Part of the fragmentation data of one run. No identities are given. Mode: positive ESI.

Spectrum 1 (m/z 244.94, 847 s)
  234.95=100%
  194.94=60%
  218.66=54%
  106.96=53%
  218.51=53%
  209.96=52%
  230.93=52%
  162.98=50%
  239.94=48%
  121.95=47%
  209.65=47%
  241.48=47%
  214.93=46%
  116.94=45%
  223.42=45%
  151.44=44%
  227.95=42%
  217.45=41%

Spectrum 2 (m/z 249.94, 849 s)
  234.95=100%
  216.95=21%
  198.92=14%
  238.92=12%
  164.93=12%
  184.14=12%
  197.93=12%
  211.56=11%
  156.98=11%
  173.93=11%
  208.93=11%
  190.05=11%
  181.00=10%
  138.96=10%
  210.45=10%
  71.81=10%
  83.10=10%
  87.80=10%

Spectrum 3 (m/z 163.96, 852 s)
  133.98=100%
  115.97=89%
  142.98=88%
  124.97=77%
  152.95=72%
  163.96=69%
  97.96=40%
  123.01=38%
  116.88=37%
  134.48=35%
  126.97=33%
  139.58=33%
  97.97=31%
  131.01=31%
  136.98=31%
  113.99=30%
  134.95=30%
  78.45=28%

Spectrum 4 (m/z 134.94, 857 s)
  106.96=100%
  124.97=99%
  125.04=68%
  125.47=64%
  59.64=53%
  126.04=52%
  97.96=50%
  105.04=49%
  115.97=49%
  98.46=48%
  116.98=48%
  116.47=47%
  134.96=46%
  116.93=41%
  125.49=38%
  111.64=36%
  115.59=33%
  117.96=33%

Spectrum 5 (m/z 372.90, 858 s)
  354.89=100%
  372.90=66%
  338.88=61%
  354.94=53%
  190.98=47%
  318.86=47%
  346.93=42%
  322.58=41%
  218.20=40%
  276.38=40%
  337.11=40%
  227.91=39%
  296.88=39%
  219.39=38%
  318.35=38%
  311.23=37%
  355.90=36%
  161.35=35%

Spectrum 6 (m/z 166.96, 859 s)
  120.08=100%
  134.98=90%
  133.98=58%
  125.99=52%
  135.48=52%
  147.47=48%
  151.96=48%
  153.10=48%
  151.03=47%
  124.98=44%
  126.05=43%
  145.98=43%
  135.04=42%
  142.99=38%
  138.01=38%
  143.99=37%
  101.56=35%
  145.49=34%

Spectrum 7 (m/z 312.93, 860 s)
  294.92=100%
  276.91=82%
  312.93=71%
  258.90=47%
  301.90=28%
  295.90=27%
  288.90=26%
  242.46=25%
  260.09=25%
  291.01=25%
  207.99=25%
  276.41=25%
  290.90=25%
  299.91=24%
  244.88=23%
  305.87=23%
  273.42=22%
  281.90=22%

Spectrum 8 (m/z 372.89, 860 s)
  354.89=100%
  372.90=72%
  336.87=40%
  280.89=29%
  290.06=24%
  312.96=24%
  355.08=24%
  312.17=24%
  318.87=22%
  307.88=21%
  355.96=21%
  332.91=21%
  351.44=21%
  275.27=20%
  350.91=20%
  240.06=19%
  329.53=19%
  226.10=19%

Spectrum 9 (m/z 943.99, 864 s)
  944.00=100%
  856.70=33%
  851.00=31%
  509.49=29%
  866.69=29%
  646.79=28%
  702.24=28%
  803.62=27%
  808.65=27%
  771.93=24%
  864.14=24%
  850.75=24%
  876.67=23%
  881.56=23%
  832.09=22%
  766.75=21%
  851.62=20%
  943.87=20%

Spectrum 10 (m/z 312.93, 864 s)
  294.92=100%
  312.93=69%
  276.91=36%
  299.91=28%
  290.90=25%
  235.93=25%
  269.91=25%
  184.88=23%
  202.47=23%
  297.91=22%
  223.44=22%
  261.43=21%
  278.91=21%
  295.91=20%
  301.40=20%
  152.95=19%
  292.91=19%
  296.93=19%

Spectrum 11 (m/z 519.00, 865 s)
  507.50=100%
  498.49=98%
  483.71=41%
  510.02=41%
  489.50=39%
  484.13=36%
  491.48=36%
  429.86=33%
  344.36=32%
  451.48=32%
  489.99=32%
  507.98=32%
  462.83=30%
  498.99=28%
  442.48=27%
  395.47=27%
  403.81=27%
  425.82=27%

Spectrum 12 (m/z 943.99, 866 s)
  944.01=100%
  690.68=35%
  442.49=26%
  941.00=26%
  774.72=20%
  843.11=19%
  872.73=19%
  921.11=18%
  552.06=17%
  248.60=16%
  648.28=16%
  808.63=16%
  941.30=15%
  904.38=15%
  944.14=14%
  863.10=11%
  929.19=10%
  943.86=10%

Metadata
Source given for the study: mouse
Instrument: maXis
Data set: Autism MIA mouse model 20140808
Keywords: proteomics
